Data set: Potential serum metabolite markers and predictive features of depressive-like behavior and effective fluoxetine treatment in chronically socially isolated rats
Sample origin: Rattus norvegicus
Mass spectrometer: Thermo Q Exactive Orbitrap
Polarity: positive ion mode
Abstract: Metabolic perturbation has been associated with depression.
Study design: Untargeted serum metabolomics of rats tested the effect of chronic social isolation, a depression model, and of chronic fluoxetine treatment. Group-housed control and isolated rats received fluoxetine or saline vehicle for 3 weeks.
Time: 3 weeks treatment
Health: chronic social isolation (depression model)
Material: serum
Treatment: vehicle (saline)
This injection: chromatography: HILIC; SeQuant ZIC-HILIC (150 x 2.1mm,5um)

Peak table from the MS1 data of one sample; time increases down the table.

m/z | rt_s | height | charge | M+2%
87.0996 | 1225 | 2.0e4 | - | -
414.2682 | 1225 | 1.9e4 | - | -
202.1070 | 1225 | 1.8e4 | - | -
129.0695 | 1225 | 1.8e4 | - | -
134.0597 | 1225 | 1.7e4 | - | -
64.0159 | 1228 | 8.4e5 | - | -
123.0550 | 1228 | 7.7e5 | 1 | -
195.1224 | 1228 | 3.2e5 | - | -
151.0962 | 1228 | 2.2e5 | - | -
102.0911 | 1228 | 2.0e5 | - | -
61.0286 | 1228 | 2.0e5 | - | -
168.1227 | 1228 | 1.5e5 | - | -
110.0599 | 1228 | 1.1e5 | - | -
212.1487 | 1228 | 8.6e4 | - | -
189.0729 | 1228 | 7.1e4 | - | -
89.0789 | 1228 | 5.7e4 | - | -
227.0445 | 1228 | 3.9e4 | - | -
394.2997 | 1228 | 3.0e4 | - | -
164.1067 | 1228 | 2.3e4 | - | -
160.0754 | 1228 | 2.0e4 | - | -
212.9790 | 1228 | 1.8e4 | - | -
125.0424 | 1231 | 1.7e4 | - | -
104.1068 | 1241 | 1.2e6 | - | -
114.0660 | 1241 | 3.0e5 | - | -
332.9471 | 1245 | 2.7e4 | - | -
786.5973 | 1245 | 2.0e4 | - | -
238.0800 | 1245 | 1.7e4 | - | -
71.0127 | 1245 | 1.7e4 | - | -
132.1017 | 1248 | 6.8e5 | - | -
83.0577 | 1248 | 3.1e5 | - | -
141.1132 | 1248 | 2.7e5 | - | -
102.0547 | 1248 | 2.5e5 | - | -
274.1391 | 1248 | 7.1e4 | - | -
83.0518 | 1248 | 6.9e4 | - | -
83.0684 | 1248 | 6.8e4 | - | -
413.2650 | 1248 | 4.6e4 | - | -
148.0753 | 1248 | 2.5e4 | - | -
368.4239 | 1248 | 2.0e4 | - | -
242.9248 | 1248 | 1.8e4 | - | -
874.4457 | 1251 | 2.4e4 | - | -
376.3196 | 1251 | 2.0e4 | - | -
96.0572 | 1251 | 1.7e4 | - | -
218.1608 | 1261 | 2.4e4 | - | -
146.1649 | 1265 | 7.6e5 | - | -
114.0660 | 1265 | 3.7e5 | - | -
102.0548 | 1265 | 2.6e5 | - | -
236.1637 | 1265 | 2.0e4 | - | -
304.1745 | 1265 | 1.8e4 | - | -
121.9741 | 1265 | 1.8e4 | - | -
64.0159 | 1268 | 8.8e5 | - | -
83.0802 | 1268 | 4.2e4 | - | -
83.0412 | 1268 | 2.3e4 | - | -
75.0570 | 1268 | 1.8e4 | - | -
144.9819 | 1271 | 9.7e5 | - | -
195.9931 | 1271 | 3.0e4 | - | -
238.0267 | 1271 | 2.7e4 | - | -
167.9982 | 1271 | 2.0e4 | - | -
181.1220 | 1278 | 1.8e4 | - | -
104.1068 | 1281 | 1.6e6 | - | -
140.0012 | 1281 | 2.4e4 | - | -
83.0440 | 1281 | 1.9e4 | - | -
89.1071 | 1284 | 1.4e6 | 1 | -
61.0398 | 1284 | 1.0e6 | - | -
84.0573 | 1284 | 3.5e5 | - | -
102.0548 | 1284 | 2.6e5 | - | -
61.0286 | 1284 | 2.0e5 | - | -
132.9869 | 1284 | 2.0e4 | - | -
759.5692 | 1284 | 2.0e4 | - | -
160.0965 | 1284 | 1.8e4 | - | -
118.1224 | 1288 | 1.9e4 | - | -
153.1019 | 1288 | 1.8e4 | - | -
89.0707 | 1291 | 7.2e4 | - | -
132.1017 | 1294 | 6.0e5 | - | -
90.0548 | 1294 | 4.8e5 | - | -
355.1539 | 1294 | 5.0e4 | - | -
101.0789 | 1298 | 2.3e5 | 1 | -
188.1278 | 1298 | 2.0e4 | - | -
125.0425 | 1298 | 1.9e4 | - | -
208.1328 | 1298 | 1.9e4 | - | -
164.9201 | 1298 | 1.8e4 | - | -
110.0711 | 1298 | 1.7e4 | - | -
144.1380 | 1298 | 1.7e4 | - | -
164.0665 | 1298 | 1.7e4 | - | -
135.0026 | 1304 | 1.2e5 | - | -
80.9478 | 1304 | 5.1e4 | - | -
187.1260 | 1304 | 2.0e4 | - | -
95.0602 | 1308 | 1.6e6 | - | -
104.1068 | 1308 | 1.5e6 | - | -
146.1649 | 1308 | 6.5e5 | - | -
114.0911 | 1308 | 2.7e5 | - | -
82.0480 | 1308 | 1.9e5 | - | -
371.3145 | 1308 | 6.3e4 | - | -
226.1642 | 1308 | 2.8e4 | - | -
64.0159 | 1311 | 8.5e5 | - | -
132.1017 | 1311 | 6.1e5 | - | -
84.0572 | 1311 | 4.0e5 | - | -
130.0860 | 1311 | 3.1e5 | - | -
83.0398 | 1311 | 3.9e4 | - | -
82.9448 | 1311 | 2.3e4 | - | -
270.9769 | 1311 | 2.3e4 | - | -
